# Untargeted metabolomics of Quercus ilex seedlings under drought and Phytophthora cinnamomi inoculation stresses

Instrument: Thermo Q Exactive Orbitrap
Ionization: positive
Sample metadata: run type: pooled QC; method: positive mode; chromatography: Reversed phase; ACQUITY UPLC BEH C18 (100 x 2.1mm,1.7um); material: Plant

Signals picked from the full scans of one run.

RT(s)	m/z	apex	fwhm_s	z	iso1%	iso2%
25	208.9888	8.9e5	3	-	-	-
26	199.1075	2.8e6	2	-	-	-
27	158.9634	3.0e6	3	-	-	-
27	201.0157	9.8e5	3	-	-	-
28	337.1712	8.9e6	2	-	-	-
28	122.0809	6.4e6	3	-	-	-
28	254.1229	6.2e6	2	-	-	-
28	87.0551	4.8e6	2	-	-	-
28	86.0598	4.5e6	2	-	-	-
28	224.1124	3.9e6	4	-	-	-
28	176.1160	3.8e6	3	-	-	-
28	318.1292	2.7e6	2	-	-	-
28	88.0391	2.6e6	2	-	-	-
28	259.0921	2.4e6	3	-	-	-
28	74.0234	1.5e6	3	-	-	-
29	84.0442	8.9e6	3	-	-	-
29	326.1158	8.6e6	2	-	-	-
29	153.0755	7.8e6	3	-	-	-
29	183.0859	7.4e6	2	-	-	-
29	255.0971	6.9e6	2	-	-	-
29	73.0282	6.5e6	3	-	-	-
29	81.0333	6.4e6	3	-	-	-
29	234.0967	5.8e6	2	-	-	-
29	291.1069	5.8e6	2	-	-	-
29	202.0706	5.1e6	6	-	-	-
29	141.0656	4.9e6	3	-	-	-
29	342.1389	4.8e6	2	-	-	-
29	225.1076	4.8e6	2	-	-	-
29	264.1073	4.3e6	2	-	-	-
29	213.0965	4.2e6	3	-	-	-
29	159.0761	3.7e6	3	-	-	-
29	123.0550	3.7e6	2	-	-	-
29	335.0941	3.5e6	3	-	-	-
29	223.0808	3.5e6	3	-	-	-
29	225.0154	3.4e6	2	-	-	-
29	250.0916	3.3e6	3	-	-	-
29	179.0546	3.1e6	4	-	-	-
29	277.1025	2.9e6	3	-	-	-
29	178.0707	2.7e6	4	-	-	-
29	367.0634	2.6e6	2	-	-	-
